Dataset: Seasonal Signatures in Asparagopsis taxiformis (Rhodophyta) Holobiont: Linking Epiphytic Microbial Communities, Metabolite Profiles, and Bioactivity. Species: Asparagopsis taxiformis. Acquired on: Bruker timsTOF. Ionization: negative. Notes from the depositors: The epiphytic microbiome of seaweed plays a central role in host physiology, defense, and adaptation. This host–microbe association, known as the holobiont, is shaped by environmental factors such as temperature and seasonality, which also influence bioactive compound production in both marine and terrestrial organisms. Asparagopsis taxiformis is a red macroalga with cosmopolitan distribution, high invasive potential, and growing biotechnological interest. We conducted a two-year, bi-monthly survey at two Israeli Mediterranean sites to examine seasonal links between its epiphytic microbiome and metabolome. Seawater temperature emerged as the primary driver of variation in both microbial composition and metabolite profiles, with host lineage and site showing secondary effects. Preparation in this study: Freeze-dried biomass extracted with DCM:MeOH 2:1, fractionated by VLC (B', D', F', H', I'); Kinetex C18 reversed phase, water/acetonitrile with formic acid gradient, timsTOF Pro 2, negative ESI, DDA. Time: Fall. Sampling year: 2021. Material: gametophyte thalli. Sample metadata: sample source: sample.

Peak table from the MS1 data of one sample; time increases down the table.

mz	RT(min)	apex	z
945.472	10.96	3.4e3	-
585.359	10.96	2.9e3	1
596.377	10.96	2.4e3	-
144.965	10.96	2.1e3	-
669.604	10.96	1.9e3	-
196.910	10.96	1.8e3	-
702.303	10.96	1.6e3	-
623.609	10.96	1.4e3	-
525.310	10.99	3.5e3	-
709.488	10.99	3.2e3	-
759.617	10.99	3.0e3	-
174.841	10.99	2.4e3	-
763.576	10.99	1.8e3	-
211.921	10.99	1.6e3	-
845.636	11.02	3.2e3	1
531.373	11.02	2.5e3	-
493.390	11.02	2.1e3	-
695.472	11.02	2.0e3	-
917.460	11.02	2.0e3	-
721.547	11.02	1.7e3	-
947.775	11.02	1.4e3	-
688.438	11.02	1.3e3	-
403.325	11.05	3.9e3	-
189.874	11.05	3.2e3	-
654.604	11.05	3.2e3	-
692.579	11.05	3.1e3	-
645.512	11.05	3.1e3	1
442.855	11.05	2.6e3	-
100.926	11.05	2.5e3	-
771.501	11.05	2.4e3	-
733.436	11.05	2.0e3	-
290.775	11.05	1.9e3	-
540.329	11.05	1.7e3	-
779.580	11.05	1.6e3	-
325.185	11.05	1.5e3	-
129.056	11.05	1.4e3	-
909.430	11.08	3.5e3	1
141.017	11.08	3.1e3	-
357.320	11.08	2.8e3	-
487.268	11.08	2.5e3	-
101.934	11.08	2.5e3	-
798.554	11.08	2.5e3	1
779.511	11.08	2.3e3	-
907.433	11.08	2.3e3	-
688.820	11.08	1.7e3	-
873.505	11.08	1.7e3	-
527.447	11.08	1.4e3	-
689.094	11.08	1.3e3	-
575.433	11.11	3.8e3	-
115.921	11.11	3.5e3	-
724.456	11.11	2.3e3	-
198.840	11.11	1.7e3	-
554.361	11.11	1.6e3	-
688.949	11.11	1.4e3	-
154.947	11.14	2.7e3	-
196.843	11.14	2.6e3	-
239.094	11.14	2.5e3	-
689.121	11.14	1.5e3	-
688.888	11.14	1.4e3	-
357.247	11.14	1.3e3	-
761.574	11.17	3.6e3	1
793.510	11.17	2.6e3	1
816.540	11.17	2.2e3	-
343.021	11.17	1.7e3	-
907.561	11.20	2.9e3	-
808.530	11.20	2.2e3	-
127.002	11.20	2.1e3	-
609.594	11.20	1.8e3	-
688.472	11.20	1.5e3	-
921.577	11.22	2.9e3	-
549.421	11.22	2.6e3	-
760.620	11.22	1.9e3	-
689.214	11.22	1.3e3	-
688.851	11.22	1.1e3	-
857.540	11.24	3.3e3	-
843.526	11.24	2.5e3	-
626.573	11.24	1.4e3	-
232.925	11.24	1.4e3	-
680.278	11.24	1.3e3	-
391.021	11.27	2.4e3	-
807.525	11.27	2.4e3	-
326.270	11.27	1.6e3	-
662.550	11.27	1.4e3	-
783.482	11.27	1.4e3	-
476.276	11.29	2.9e3	-
496.282	11.29	2.4e3	-
749.534	11.29	2.2e3	-
556.301	11.29	2.0e3	-
922.636	11.31	1.5e3	-
899.574	11.33	1.9e3	-
236.106	11.33	1.1e3	-
226.831	11.35	1.5e3	-
132.900	11.39	1.8e3	-
556.495	11.40	1.7e3	-
602.455	11.44	2.0e3	-
361.258	11.44	1.3e3	-
720.296	11.46	2.3e3	-
316.890	11.48	2.3e3	-
314.894	11.50	1.3e3	-
256.923	11.53	1.8e3	-
237.916	11.55	3.9e3	-
374.860	11.55	1.6e3	-
376.856	11.57	3.9e3	-
380.847	11.59	3.0e3	-
239.912	11.59	2.8e3	-
234.921	11.59	1.9e3	-
156.943	11.63	2.3e3	-
440.814	11.63	2.3e3	-
174.954	11.63	1.8e3	-
413.253	11.63	1.8e3	-
201.893	11.66	3.7e3	-
411.257	11.66	3.0e3	-
442.810	11.66	2.7e3	-
163.096	11.66	2.3e3	-
119.924	11.68	3.9e3	-
123.969	11.68	3.5e3	-
321.881	11.68	2.1e3	-
179.945	11.68	1.3e3	-
160.935	11.70	3.2e3	-
305.032	11.70	2.7e3	-
511.182	11.70	2.6e3	-
124.966	11.70	2.3e3	-
324.873	11.70	2.2e3	-
302.871	11.70	1.8e3	-
524.778	11.70	1.7e3	-
284.260	11.70	1.6e3	-
242.903	11.73	3.1e3	-
360.840	11.73	2.9e3	-
438.818	11.73	2.2e3	-
303.036	11.73	1.9e3	-
202.891	11.73	1.8e3	-
279.871	11.73	1.6e3	-
468.800	11.73	1.5e3	-
176.949	11.75	3.9e3	-
216.854	11.75	2.5e3	-
386.833	11.75	1.7e3	-
280.868	11.75	1.3e3	-
416.815	11.77	3.9e3	-
436.821	11.77	2.8e3	-
178.844	11.77	1.3e3	-
418.811	11.79	2.9e3	-
420.972	11.79	2.0e3	-
691.286	11.79	1.4e3	-
256.922	11.79	1.4e3	-
137.892	11.81	3.2e3	-
356.848	11.81	2.6e3	-
174.887	11.81	1.9e3	-
316.889	11.83	1.3e3	-
354.854	11.87	3.5e3	-
196.869	11.87	1.7e3	-
119.947	11.89	1.1e3	-
188.905	11.91	2.3e3	-
180.927	11.92	2.7e3	-
134.973	11.92	1.5e3	-
246.898	11.94	3.8e3	-
116.972	11.94	1.8e3	-
248.895	11.94	1.6e3	-
118.952	11.96	2.2e3	-
429.213	11.96	1.5e3	-
472.179	11.96	1.4e3	-
286.891	11.98	3.6e3	-
475.179	11.98	2.0e3	-
473.178	11.98	1.8e3	-
392.855	12.00	3.2e3	-
239.871	12.02	3.3e3	-
238.870	12.04	3.9e3	-
237.871	12.04	3.7e3	-
458.827	12.04	2.1e3	-
288.888	12.04	1.3e3	-
242.873	12.06	2.4e3	-
158.893	12.06	1.3e3	-
234.872	12.08	3.5e3	-
162.893	12.08	3.2e3	-
160.893	12.08	2.1e3	-
156.895	12.10	1.9e3	-
184.968	12.10	1.4e3	-
159.894	12.12	2.4e3	-
428.862	12.14	1.7e3	-
322.898	12.14	1.4e3	-
362.890	12.16	1.7e3	-
244.906	12.18	2.0e3	-
498.820	12.18	1.3e3	-
546.825	12.19	3.0e3	-
204.971	12.19	1.5e3	-
166.957	12.19	1.5e3	-
216.934	12.19	1.4e3	-
562.799	12.19	1.3e3	-
310.935	12.21	2.3e3	-
456.835	12.21	2.1e3	-
246.943	12.21	1.9e3	-
416.899	12.21	1.7e3	-
540.821	12.21	1.6e3	-
220.915	12.21	1.5e3	-
580.813	12.21	1.5e3	-
428.838	12.21	1.2e3	-
347.887	12.23	3.7e3	-
350.870	12.23	2.8e3	-
192.911	12.23	2.6e3	-
824.724	12.23	2.3e3	-
602.759	12.23	1.2e3	-
162.960	12.25	4.0e3	-
434.855	12.25	2.0e3	-
368.849	12.25	1.8e3	-
184.968	12.25	1.4e3	-
375.855	12.27	2.3e3	-
522.806	12.27	1.6e3	-
310.878	12.28	2.7e3	-
496.796	12.28	2.4e3	-
562.768	12.28	1.8e3	-
401.871	12.28	1.6e3	-
403.822	12.28	1.5e3	-
350.839	12.30	4.0e3	-
140.978	12.30	3.9e3	-
367.883	12.30	2.8e3	-
376.907	12.30	2.5e3	-
394.852	12.30	1.3e3	-
456.804	12.32	4.0e3	-
270.943	12.32	2.1e3	-
718.761	12.32	1.6e3	-
384.877	12.32	1.5e3	-
416.842	12.34	2.8e3	-
395.851	12.34	1.4e3	-
204.913	12.35	2.1e3	-
436.844	12.37	1.8e3	-
476.837	12.40	1.5e3	-
156.921	12.44	2.9e3	-
330.880	12.44	1.5e3	-
198.937	12.52	1.3e3	-
224.916	12.54	2.4e3	-
370.872	12.56	2.5e3	-
304.901	12.56	1.4e3	-
255.233	12.56	1.3e3	-
158.943	12.66	1.4e3	-
264.908	12.71	2.5e3	-
273.883	12.73	1.4e3	-
280.852	12.75	1.1e3	-
260.891	12.78	1.3e3	-
222.915	12.80	1.4e3	-
118.951	12.87	1.4e3	-
718.314	12.87	1.1e3	-
220.914	12.88	1.2e3	-
204.971	12.90	1.2e3	-
198.937	12.90	1.2e3	-
201.026	13.12	2.2e3	-
217.003	13.38	2.1e3	-
370.872	13.45	1.4e3	-
246.930	13.45	1.3e3	-
310.934	13.54	1.2e3	-
350.870	13.56	2.2e3	-
394.851	13.56	2.0e3	-
222.915	13.57	2.7e3	-
506.832	13.57	1.8e3	-
244.906	13.59	1.9e3	-
118.952	13.59	1.4e3	-
434.846	13.61	1.7e3	-
270.943	13.61	1.4e3	-
376.907	13.61	1.3e3	-
440.860	13.63	2.7e3	-
328.880	13.63	2.4e3	-
284.867	13.67	3.4e3	-
416.842	13.67	1.7e3	-
310.878	13.69	2.7e3	-
321.081	13.71	1.7e3	-
343.062	13.71	1.5e3	-
407.016	13.73	2.2e3	-
340.004	13.73	2.0e3	-
512.981	13.73	1.7e3	-
315.158	13.76	3.7e3	-
204.913	13.76	2.6e3	-
456.804	13.81	1.7e3	-
204.971	13.81	1.5e3	-
350.839	13.83	2.7e3	-
390.832	13.83	2.2e3	-
161.100	13.83	1.5e3	-
166.957	13.83	1.3e3	-
220.914	13.83	1.3e3	-
140.978	13.85	3.7e3	-
261.025	13.85	1.9e3	-
300.810	13.88	1.4e3	-
352.862	13.90	1.7e3	-
544.966	13.92	3.5e3	-
277.184	13.94	4.0e3	-
292.192	13.94	2.9e3	-
206.155	13.97	2.5e3	-
291.200	13.99	3.5e3	-
311.169	14.01	2.7e3	-
286.891	14.01	1.7e3	-
180.926	14.01	1.4e3	-
246.898	14.04	2.4e3	-
305.216	14.04	1.9e3	-
256.847	14.06	2.2e3	-
429.213	14.06	1.9e3	-
325.185	14.10	3.8e3	-
196.869	14.13	2.1e3	-
443.141	14.15	2.1e3	-
172.843	14.18	2.3e3	-
216.854	14.20	2.4e3	-
359.263	14.20	1.5e3	-
473.282	14.23	3.2e3	-
357.246	14.23	1.2e3	-
158.939	14.29	1.7e3	-
429.247	14.30	2.7e3	-
174.887	14.34	2.9e3	-
421.149	14.34	2.1e3	-
383.175	14.34	1.7e3	-
170.845	14.34	1.3e3	-
339.236	14.35	1.5e3	-
343.267	14.37	2.3e3	-
534.409	14.39	3.5e3	-
420.152	14.39	1.4e3	-
469.285	14.39	1.2e3	-
130.944	14.41	2.1e3	-
312.291	14.41	1.7e3	-
100.934	14.42	3.6e3	-
449.294	14.42	2.4e3	-
225.186	14.42	2.4e3	-
534.353	14.42	1.8e3	-
519.391	14.44	3.9e3	1
511.359	14.44	3.9e3	-
467.230	14.44	2.8e3	-
465.224	14.44	1.9e3	-
716.596	14.44	1.7e3	-
307.195	14.46	2.7e3	-
284.260	14.47	2.6e3	-
453.271	14.47	2.5e3	-
213.186	14.47	2.5e3	-
757.510	14.47	1.8e3	-
567.481	14.47	1.4e3	-
365.219	14.49	1.6e3	-
680.620	14.49	1.3e3	-
718.314	14.51	3.3e3	-
533.351	14.51	2.8e3	-
686.308	14.51	1.9e3	-
676.270	14.51	1.4e3	-
469.237	14.51	1.1e3	-
172.958	14.53	3.4e3	-
566.479	14.53	3.3e3	-
375.293	14.53	3.1e3	-
703.595	14.53	2.0e3	-
587.339	14.53	2.0e3	-
617.482	14.53	1.9e3	-
216.833	14.53	1.2e3	-
700.324	14.54	3.4e3	-
299.044	14.54	1.7e3	-
512.361	14.54	1.5e3	-
521.220	14.54	1.3e3	-
883.557	14.56	3.3e3	1
198.897	14.56	2.2e3	-
859.513	14.56	1.8e3	-
535.406	14.56	1.3e3	-
154.947	14.59	2.9e3	-
823.536	14.59	1.4e3	-
239.202	14.63	3.6e3	-
135.895	14.63	2.0e3	-
221.067	14.63	1.7e3	-
184.864	14.63	1.3e3	-
701.326	14.63	1.2e3	-
276.875	14.65	3.1e3	-
446.241	14.65	2.2e3	-
238.912	14.67	2.6e3	-
158.939	14.67	1.4e3	-
429.213	14.86	1.6e3	-
